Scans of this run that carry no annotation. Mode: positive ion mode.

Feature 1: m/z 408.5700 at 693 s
1) 109.0455=100
2) 348.3968=59
3) 108.1033=52
4) 390.4774=45
5) 391.2778=43
6) 400.2672=20
7) 144.0933=16
8) 377.3711=11
9) 296.1759=11
10) 295.1240=11
11) 351.2589=10
12) 349.2013=9
13) 142.1273=8
14) 179.1200=8
15) 367.2972=8
16) 323.2753=8
17) 389.8215=7
18) 297.0670=6
19) 251.2538=6
20) 373.2107=5
21) 274.1236=5
22) 183.1022=4
23) 363.2996=4
24) 306.3329=4
25) 321.3311=4
26) 123.0912=4
27) 199.0487=4
28) 364.4251=4
29) 247.1670=3
30) 279.0190=3
31) 365.2454=3
32) 335.2791=3
33) 278.0586=3
34) 111.1345=3
35) 207.2136=3
36) 209.1431=3

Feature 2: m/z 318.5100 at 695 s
1) 111.1479=100
2) 95.1186=86
3) 191.1992=17
4) 157.1277=17
5) 301.0856=16
6) 310.0783=13
7) 188.2220=13
8) 108.1250=11
9) 150.1982=9
10) 169.0980=9
11) 284.6875=8
12) 272.7536=7
13) 206.1890=7
14) 142.1364=7
15) 232.7798=6
16) 229.2755=6
17) 258.9987=6
18) 128.0984=6
19) 203.0763=6
20) 144.1819=6
21) 116.9796=5

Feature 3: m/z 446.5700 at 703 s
1) 147.1013=100
2) 128.1430=11
3) 104.0839=10
4) 146.1038=3
5) 429.2034=2
6) 148.0863=1

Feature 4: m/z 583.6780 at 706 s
1) 525.7161=100
2) 565.3015=71
3) 524.8902=64
4) 509.2921=32
5) 566.4064=32
6) 499.2513=30
7) 523.0657=30
8) 495.2888=23
9) 219.2186=20
10) 540.2012=19
11) 548.1312=17
12) 547.3338=17
13) 498.2410=16
14) 405.2943=15
15) 411.4684=15
16) 393.2285=13
17) 437.3150=13
18) 453.3469=13
19) 381.2947=13
20) 383.2408=12
21) 323.2935=11
22) 520.3472=11
23) 501.9851=11
24) 355.1237=10
25) 551.6298=10
26) 529.3879=10
27) 574.0097=10
28) 526.8270=9
29) 224.9554=9
30) 425.2998=9
31) 541.2707=9
32) 340.3898=9
33) 397.3131=9
34) 283.3559=9
35) 493.4628=9
36) 337.1916=8

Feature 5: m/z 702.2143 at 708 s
1) 355.0706=100
2) 341.0185=43
3) 281.0520=29
4) 223.0642=27
5) 359.0296=24
6) 285.0104=18
7) 299.0619=15
8) 267.0009=12
9) 149.0448=10
10) 429.0903=9
11) 225.0432=7
12) 371.1011=7
13) 297.0820=5
14) 147.0666=4
15) 617.8066=4
16) 207.0322=4
17) 297.3457=4
18) 428.7398=3
19) 156.0315=3
20) 209.0586=3
21) 615.5962=3
22) 108.8559=3
23) 256.9478=3
24) 180.8211=3
25) 467.2952=3

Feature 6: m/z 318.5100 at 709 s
1) 111.1080=100
2) 301.2260=54
3) 300.3374=26
4) 157.0981=23
5) 205.8284=16
6) 188.2148=13
7) 201.1587=13
8) 118.1145=13
9) 214.2077=11
10) 190.1197=10
11) 259.9589=10
12) 169.1720=9
13) 287.0062=8
14) 112.1063=8
15) 149.1812=7
16) 141.0398=7
17) 259.2102=6
18) 80.1051=6
19) 155.1823=6
20) 126.1491=6
21) 283.2371=6
22) 121.1520=6
23) 258.1905=6
24) 165.1119=6
25) 125.1685=6

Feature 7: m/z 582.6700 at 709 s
1) 565.4057=100
2) 564.4135=69
3) 524.5848=69
4) 526.2000=55
5) 522.3326=38
6) 497.2133=35
7) 546.9039=31
8) 354.0995=26
9) 498.2502=21
10) 525.3533=21
11) 523.3189=19
12) 538.4864=14
13) 519.1283=11
14) 547.6466=10
15) 503.0369=10
16) 495.2735=9
17) 481.0271=9
18) 267.1875=9
19) 527.1995=9
20) 227.2572=8
21) 501.2698=8
22) 327.1317=7
23) 351.3513=7
24) 566.2669=7
25) 462.3570=7
26) 325.2666=7
27) 438.0730=7
28) 508.5775=7
29) 504.3923=6
30) 562.7795=6
31) 367.1639=6
32) 444.7322=6
33) 539.3089=6
34) 494.5443=6
35) 326.1724=6
36) 368.1866=6

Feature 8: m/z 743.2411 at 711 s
1) 725.5793=100
2) 683.3515=100
3) 724.6051=53
4) 711.3679=50
5) 658.5013=43
6) 642.9816=42
7) 699.0652=37
8) 680.0797=36
9) 667.6673=35
10) 682.0773=33
11) 311.2850=32
12) 395.2510=31
13) 283.1640=31
14) 657.3854=30
15) 509.2556=30
16) 666.5424=29
17) 613.3929=28
18) 708.4334=28
19) 291.2070=28
20) 521.0941=27
21) 447.1552=24
22) 687.3497=24
23) 629.4117=24
24) 707.2048=24
25) 715.3651=23
26) 653.5303=23
27) 493.1498=22
28) 701.7824=22
29) 702.8206=21
30) 184.0052=20
31) 531.4428=20
32) 655.2573=19
33) 609.4837=18
34) 654.3456=18
35) 726.7804=17
36) 405.1519=16

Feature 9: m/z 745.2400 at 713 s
1) 689.2800=100
2) 728.3121=68
3) 698.5857=66
4) 727.2111=66
5) 615.3064=45
6) 659.4174=41
7) 726.3456=40
8) 716.9075=36
9) 687.4583=35
10) 664.2921=35
11) 668.8673=34
12) 599.2856=33
13) 371.2549=32
14) 569.5105=32
15) 450.0240=32
16) 411.3398=30
17) 369.1893=29
18) 696.1874=29
19) 449.2048=28
20) 670.4399=27
21) 425.3011=27
22) 427.1182=24
23) 713.7067=23
24) 645.1935=23
25) 707.1830=23
26) 467.5629=22
27) 374.9447=21
28) 445.1052=21
29) 607.4709=20
30) 544.9835=17
31) 522.1135=17
32) 456.9515=17
33) 345.2671=17
34) 429.2722=16
35) 352.9525=16
36) 440.9388=16

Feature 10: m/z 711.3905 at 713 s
1) 653.3347=100
2) 283.1100=90
3) 597.2720=84
4) 646.1879=35
5) 532.1755=32
6) 110.9031=32
7) 286.7807=32
8) 208.9861=29
9) 327.1593=29
10) 155.8019=28

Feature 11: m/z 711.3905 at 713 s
1) 653.2910=100
2) 693.5374=4
3) 385.3602=2
4) 459.3342=2
5) 427.3779=2
6) 297.1309=1
7) 694.6099=1
8) 651.3755=1
9) 505.2440=1
10) 341.3503=1
11) 654.2922=1
12) 620.3234=1
13) 625.2988=1
14) 535.3831=1

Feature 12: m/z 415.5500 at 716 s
1) 115.0376=100
2) 116.0334=1
3) 327.1151=1

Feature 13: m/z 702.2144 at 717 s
1) 355.0706=100
2) 341.0194=39
3) 281.0520=34
4) 359.0289=31
5) 223.0644=25
6) 285.0100=21
7) 299.0616=19
8) 267.0000=15
9) 429.0936=12
10) 149.0454=8
11) 225.0432=8
12) 623.3810=4
13) 474.8859=4
14) 580.4028=4
15) 138.8262=4
16) 648.5353=4
17) 284.8515=4
18) 522.6528=4
19) 95.9303=4
20) 116.8660=4
21) 236.2675=4
22) 103.0656=4

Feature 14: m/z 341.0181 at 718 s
1) 324.9718=100
2) 326.0226=68
3) 323.2738=37
4) 281.1783=13
5) 322.2909=10
6) 209.1608=9
7) 299.2361=8
8) 123.1497=7
9) 298.0800=7
10) 327.0045=6
11) 253.1040=5
12) 229.2570=4
13) 305.1258=4
14) 111.0918=3
15) 137.0935=3
16) 193.1440=3
17) 283.0433=3
18) 259.1815=3
19) 141.0959=3
20) 181.1758=3
21) 312.0952=3
22) 164.9791=3
23) 311.1946=3
24) 159.0054=3
25) 265.2416=3
26) 213.2013=3
27) 284.1237=2
28) 89.0272=2
29) 195.1720=2
30) 245.0880=2
31) 235.2450=2
32) 309.1815=2

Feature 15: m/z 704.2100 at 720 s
1) 669.2637=100
2) 447.1439=63
3) 446.1198=31
4) 445.1161=31
5) 668.6232=29
6) 373.1445=26
7) 431.1969=24
8) 371.1072=23
9) 430.0901=16
10) 223.1178=14
11) 429.0809=14
12) 521.2017=10
13) 357.0997=10
14) 372.1018=9
15) 299.1874=9
16) 297.1765=9
17) 281.0329=9
18) 298.0817=8
19) 225.0558=7
20) 652.5575=7
21) 687.2710=6
22) 224.1033=6
23) 207.0941=6
24) 355.1050=5
25) 356.0461=5
26) 667.0144=5
27) 465.1797=4
28) 314.8371=4
29) 686.4335=4
30) 464.5409=4
31) 208.1729=3
32) 463.3160=3
33) 644.4673=2
34) 520.1157=2
35) 317.1656=2
36) 283.0628=2

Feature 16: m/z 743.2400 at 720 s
1) 659.3485=100
2) 725.4050=58
3) 683.1558=50
4) 687.0386=46
5) 519.3331=44
6) 613.4729=38
7) 443.0425=36
8) 624.4279=31
9) 724.6841=29
10) 538.7971=25
11) 684.3796=22
12) 631.9545=22
13) 178.9935=20
14) 682.3950=20
15) 459.1929=20
16) 493.4420=17
17) 309.2804=16
18) 627.0460=15
19) 460.9753=15
20) 416.9460=15
21) 701.2695=13
22) 685.3632=13
23) 439.9664=13
24) 595.0102=13
25) 473.0782=12
26) 505.2880=12
27) 713.3906=12
28) 655.9667=12
29) 368.3590=12
30) 184.0869=11
31) 510.5249=11
32) 436.1963=10
33) 351.2341=10
34) 482.0043=10
35) 708.2045=9
36) 680.0286=9

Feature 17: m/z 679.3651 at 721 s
1) 662.5187=100
2) 661.5974=75
3) 621.3649=60
4) 669.7246=26
5) 312.3569=25
6) 379.4567=22
7) 643.4907=21
8) 573.3679=20
9) 385.1868=19
10) 436.3264=19
11) 434.3509=18
12) 633.6149=18
13) 623.4077=18
14) 199.2361=16
15) 191.1510=16
16) 353.2960=11
17) 594.9910=11
18) 519.6162=11
19) 617.3407=11
20) 478.9792=11
21) 271.2050=9
22) 594.2355=9
23) 557.2786=9
24) 585.8071=9
25) 255.2551=9
26) 465.3006=8
27) 445.1946=7
28) 622.7720=7
29) 421.2733=7
30) 533.4414=6
31) 241.2873=5
32) 419.2922=5
33) 429.2647=5
34) 369.3497=5
35) 324.1960=5
36) 347.3936=5

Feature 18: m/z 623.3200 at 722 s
1) 623.3175=100
2) 434.1584=18
3) 435.1606=12
4) 433.1548=9
5) 378.0959=2
6) 147.1171=2
7) 377.0928=2
8) 244.9980=2
9) 148.1206=1
10) 296.1136=1
11) 379.0970=1
12) 295.1102=1
13) 321.0292=1
14) 189.1641=1
15) 567.2555=1
16) 322.0327=1
17) 566.2490=1
18) 223.0526=1
19) 239.0472=1
20) 280.1185=1
21) 190.1677=1
22) 246.0014=1
23) 510.1902=1
24) 240.0497=1
25) 352.1753=1

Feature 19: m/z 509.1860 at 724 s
1) 453.1423=100
2) 460.1483=18
3) 223.0458=13
4) 279.0894=8
5) 397.0523=5
6) 237.0628=3
7) 238.0913=3
8) 453.7891=3
9) 241.0866=2
10) 297.1518=2
11) 459.3014=1

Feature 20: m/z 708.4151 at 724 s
1) 360.4035=100
2) 491.1750=95
3) 372.4341=88
4) 550.4080=86
5) 545.4445=82
6) 282.9921=81
7) 497.9030=81
8) 450.9503=80
9) 302.3531=75
10) 129.1096=67

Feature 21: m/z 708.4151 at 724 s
1) 621.4106=100
2) 622.4297=80
3) 691.7256=51
4) 690.0505=36
5) 533.7045=28
6) 389.1172=22
7) 447.2854=20
8) 328.3918=19
9) 690.7292=17
10) 452.3312=15
11) 654.6878=14
12) 620.4315=13
13) 209.2537=13
14) 673.3359=12
15) 647.5860=12
16) 581.2351=12
17) 649.1006=11
18) 588.6083=11
19) 634.3897=11
20) 503.2513=10
21) 462.5616=10
22) 491.5249=10
23) 413.3480=9
24) 354.0072=9
25) 525.0521=9
26) 510.3958=8
27) 277.0217=8
28) 408.6718=7
29) 613.2253=7
30) 496.3597=6
31) 498.3002=6
32) 493.5271=6
33) 430.0486=6
34) 645.4908=6

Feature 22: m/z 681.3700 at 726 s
1) 622.4091=100
2) 621.2556=28
3) 663.3979=6
4) 639.3655=5
5) 593.4907=4
6) 337.2339=3
7) 407.2064=3
8) 673.1188=2
9) 293.3330=2
10) 665.5204=2
11) 623.2554=2
12) 341.3049=2
13) 351.0224=2
14) 607.3228=2
15) 395.1919=2
16) 386.0284=1
17) 339.2046=1
18) 635.6469=1
19) 501.4029=1
20) 519.6185=1
21) 383.2255=1
22) 662.4180=1
23) 364.1761=1
24) 379.2565=1
25) 369.9528=1

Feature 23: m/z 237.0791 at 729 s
1) 219.1471=100
2) 205.2108=21
3) 172.1460=15
4) 179.2120=15
5) 207.1038=12
6) 159.1858=12
7) 178.2165=9
8) 223.1139=9
9) 165.0693=7
10) 177.0829=7
11) 153.1775=7
12) 201.1685=5
13) 161.0906=5
14) 180.8312=4
15) 163.0391=3
16) 136.9860=3
17) 191.2451=3
18) 123.0205=3
19) 105.1124=3
20) 219.9150=2
21) 97.0447=2
22) 192.1442=2

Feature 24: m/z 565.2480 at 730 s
1) 509.2108=100
2) 335.1519=18
3) 271.2393=11
4) 453.1375=7
5) 279.1920=5
6) 241.2024=5
7) 215.1542=4
8) 243.1384=1
9) 159.0822=1
10) 510.0217=1
11) 223.1367=1

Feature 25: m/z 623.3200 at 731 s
1) 623.3171=100
2) 435.1601=13
3) 434.1581=12
4) 433.1538=6
5) 511.1915=4
6) 378.0952=2
7) 244.9980=2
8) 147.1168=2
9) 148.1209=1
10) 272.2091=1
11) 280.1177=1
12) 223.0521=1
13) 510.1922=1
14) 279.1142=1
15) 377.0912=1
16) 455.1299=1
17) 454.1244=1
18) 273.2117=1
19) 271.2053=1
20) 379.0997=1
21) 281.1208=1
22) 567.2556=1
23) 215.1431=1
24) 224.0557=1
25) 453.1005=1
26) 335.1786=1
27) 189.1648=1
28) 246.0005=1
29) 296.1144=1
30) 240.0494=1
31) 297.1157=1
32) 247.0034=1
33) 321.0279=1
34) 336.1824=1

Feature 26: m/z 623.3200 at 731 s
1) 567.2733=100
2) 511.2114=28
3) 566.3410=27
4) 510.1797=14
5) 336.1645=9
6) 272.2039=8
7) 337.2030=7
8) 335.1724=6
9) 271.1730=6
10) 273.2066=5
11) 434.1696=5
12) 435.1653=4
13) 242.2544=4
14) 241.1773=4
15) 280.1441=3
16) 243.2198=3
17) 509.2676=2
18) 565.3431=2
19) 215.1675=2
20) 216.1560=2
21) 433.1534=2
22) 455.2653=2
23) 279.1252=2
24) 454.2290=2
25) 281.1874=2
26) 244.1822=1
27) 159.1126=1

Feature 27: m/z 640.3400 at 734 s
1) 623.4265=100
2) 622.5138=10
3) 555.2507=7
4) 583.2396=5
5) 341.1948=4
6) 580.1400=4
7) 605.4449=4
8) 582.3867=3
9) 584.3336=3
10) 433.1429=3
11) 497.2104=2
12) 581.7244=2
13) 488.5504=2
14) 253.2301=2
15) 624.0546=2
16) 502.3557=2
17) 387.2038=2
18) 535.4850=2
19) 323.0613=1
20) 558.3701=1
21) 444.3607=1
22) 510.3261=1
23) 177.1668=1
24) 342.1574=1
25) 434.0960=1
26) 603.7053=1
27) 452.4432=1
28) 552.5766=1
29) 496.3810=1
30) 611.6352=1

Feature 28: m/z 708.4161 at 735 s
1) 621.3741=100
2) 623.3223=93
3) 647.8065=75
4) 691.5107=74
5) 673.4233=61
6) 690.6850=56
7) 664.6336=43
8) 672.2137=42
9) 620.6349=41
10) 689.2344=41
11) 268.9304=32
12) 648.6894=31
13) 562.3089=26
14) 481.2155=26
15) 650.3906=24
16) 418.4722=24
17) 390.1957=24
18) 389.1734=23
19) 558.5224=23
20) 511.2568=21
21) 393.3447=20
22) 622.3719=20
23) 540.6616=19
24) 682.8583=19
25) 551.7792=18
26) 339.3068=17
27) 541.3468=17
28) 681.7523=16
29) 670.0793=16
30) 602.2543=15
31) 624.3152=15
32) 239.1715=14
33) 287.0992=13
34) 465.3234=13
35) 456.4907=13
36) 180.1895=13

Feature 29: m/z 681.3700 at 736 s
1) 621.3117=100
2) 622.3046=76
3) 623.1951=73
4) 663.3875=59
5) 662.5858=35
6) 596.3347=33
7) 664.4050=31
8) 500.3977=25
9) 637.2020=24
10) 672.9071=22
11) 533.3406=17
12) 262.2181=17
13) 409.2608=16
14) 365.3208=16
15) 642.5967=16
16) 381.2661=16
17) 477.2544=15
18) 501.4844=14
19) 455.4373=13
20) 362.9653=12
21) 495.9296=12
22) 301.2071=11
23) 518.5619=11
24) 361.3460=11
25) 579.4850=11
26) 572.6077=10
27) 605.3992=10
28) 587.1021=10
29) 595.3174=9
30) 395.2234=9
31) 618.7042=9
32) 498.2282=9
33) 623.9926=9
34) 632.3151=9
35) 435.3885=9
36) 597.2213=9

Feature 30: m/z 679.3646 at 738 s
1) 661.6218=100
2) 662.5503=93
3) 619.3342=32
4) 660.6275=27
5) 491.2910=15
6) 585.5090=14
7) 621.4068=13
8) 594.9189=13
9) 565.3896=11
10) 463.4164=10
11) 561.2530=10
12) 267.0956=10
13) 636.3742=10
14) 591.3920=10
15) 645.2342=9
16) 467.1695=9
17) 379.1423=8
18) 287.1913=8
19) 598.1292=7
20) 567.3778=7
21) 401.1843=6
22) 169.1791=6
23) 393.1951=6
24) 561.9551=6
25) 487.0667=6
26) 511.3001=5
27) 477.3813=5
28) 537.9678=5
29) 360.2987=5
30) 534.6605=5
31) 464.2789=5
32) 304.8501=5
33) 635.3005=5
34) 245.2647=5
35) 407.1328=5
36) 649.4814=5

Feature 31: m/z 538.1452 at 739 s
1) 521.0480=100
2) 519.7122=7
3) 479.3286=5
4) 505.3238=5
5) 478.4571=4
6) 502.5952=4
7) 480.4359=4
8) 447.0785=3
9) 521.9980=3
10) 504.4798=3
11) 297.3434=2
12) 518.0729=2
13) 282.1306=2
14) 449.2764=2
15) 418.3295=2
16) 477.3736=2
17) 437.2725=2
18) 462.4948=1
19) 492.4925=1
20) 510.5735=1
21) 282.9608=1
22) 351.6647=1
23) 529.6357=1
24) 461.3646=1
25) 247.1335=1
26) 455.0243=1
27) 481.3040=1
28) 431.3792=1

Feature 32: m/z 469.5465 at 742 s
1) 150.0554=100
2) 169.0722=84
3) 151.0588=3
4) 170.0758=2
5) 329.1729=1

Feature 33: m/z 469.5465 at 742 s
1) 169.0140=100
2) 150.0121=60
3) 451.2471=3
4) 452.2896=3
5) 170.0250=2
6) 151.0836=2
7) 409.2369=2

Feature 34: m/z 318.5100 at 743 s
1) 301.1884=100
2) 111.0250=85
3) 157.0423=65
4) 300.1547=45
5) 94.0908=29
6) 277.1558=22
7) 109.1152=20
8) 262.1513=20
9) 242.9190=14
10) 289.1060=13
11) 260.1487=12
12) 258.0648=12
13) 200.1936=11
14) 256.1841=10
15) 79.0826=9
16) 203.1552=9

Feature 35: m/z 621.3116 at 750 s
1) 565.2056=100
2) 509.1411=37
3) 335.1383=17
4) 271.1543=15
5) 241.1844=10
6) 433.1259=6
7) 279.0657=6
8) 215.1003=5
9) 453.1623=4
10) 565.8787=2
11) 243.1678=2
12) 159.0637=2
13) 377.0513=2
14) 603.3593=1
15) 223.0891=1
16) 563.4449=1

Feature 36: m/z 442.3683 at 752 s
1) 369.1732=100
2) 424.3398=100
3) 425.2217=83
4) 357.1255=79
5) 382.3184=73
6) 312.9890=63
7) 383.2735=30
8) 385.2366=26
9) 384.1471=16
10) 311.2679=16
11) 434.4479=15
12) 355.2455=12
13) 427.1271=12
14) 406.2652=11
15) 219.2448=11
16) 368.0729=10
17) 400.2871=10
18) 257.1175=9
19) 306.1575=9
20) 407.2554=8
21) 354.1278=8
22) 413.2605=7
23) 381.2229=7
24) 123.0239=6
25) 197.1097=6
26) 366.2494=6
27) 410.4494=6
28) 211.2591=6
29) 367.0512=6
30) 323.1383=6
31) 330.3578=6
32) 329.2889=5
33) 310.2632=5
34) 283.1486=5
35) 294.2368=5
36) 181.1412=5

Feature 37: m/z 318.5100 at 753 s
1) 111.1362=100
2) 301.1565=98
3) 157.0744=65
4) 169.1362=28
5) 223.1764=27
6) 300.0056=23
7) 207.2372=21
8) 108.1340=20
9) 243.1088=16
10) 259.1478=14
11) 272.2997=11
12) 271.3344=10
13) 274.1466=9
14) 275.0096=8
15) 232.8508=8
16) 315.3407=8
17) 260.2995=7
18) 203.0156=7
19) 149.1622=7
20) 83.0943=6
21) 141.1750=6
22) 230.7495=6
23) 208.8752=5
24) 248.2381=5
25) 147.0832=5

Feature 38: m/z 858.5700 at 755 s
1) 858.5794=100
2) 840.5510=53
3) 773.3035=36
4) 800.3804=32
5) 798.3672=29
6) 781.6433=27
7) 814.9572=27
8) 802.3990=25
9) 814.1481=23
10) 774.1384=20
11) 801.3026=20
12) 823.1646=19
13) 721.5525=18
14) 796.0422=17
15) 820.3157=16
16) 714.8630=15
17) 777.0591=14
18) 853.1982=12
19) 839.3168=12
20) 799.1431=11
21) 599.4740=11
22) 795.1008=11
23) 540.2592=11
24) 841.4886=11
25) 822.1292=10
26) 742.0433=9
27) 504.5238=9
28) 827.8477=9
29) 611.1670=8
30) 601.4360=8
31) 673.4759=8
32) 640.3184=8
33) 634.5783=7
34) 546.4102=7
35) 628.3063=7
36) 784.8488=7

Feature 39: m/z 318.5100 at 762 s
1) 301.1826=100
2) 157.0553=60
3) 300.2399=58
4) 98.9813=39
5) 243.1718=29
6) 169.1981=28
7) 165.1267=22
8) 232.9349=19
9) 259.2025=18
10) 260.9990=18
11) 258.1094=17
12) 260.0806=15
13) 190.1946=15
14) 240.2969=14
15) 141.0890=14
16) 283.1965=14
17) 221.0441=10
18) 272.3326=9
19) 154.2021=9
20) 220.1717=9
21) 246.8864=9
22) 182.0403=8

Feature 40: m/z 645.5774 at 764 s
1) 645.5773=100
2) 644.5724=20
3) 645.3532=1
4) 645.7971=1
5) 645.2536=1
6) 645.8465=1
7) 645.8966=1
8) 645.7480=1
9) 645.2991=1
10) 645.2020=1
11) 645.9456=1

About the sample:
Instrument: LTQ Velos ETD
Method: lipidomics LC-MS/MS positive mode
Run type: pooled QC
Study: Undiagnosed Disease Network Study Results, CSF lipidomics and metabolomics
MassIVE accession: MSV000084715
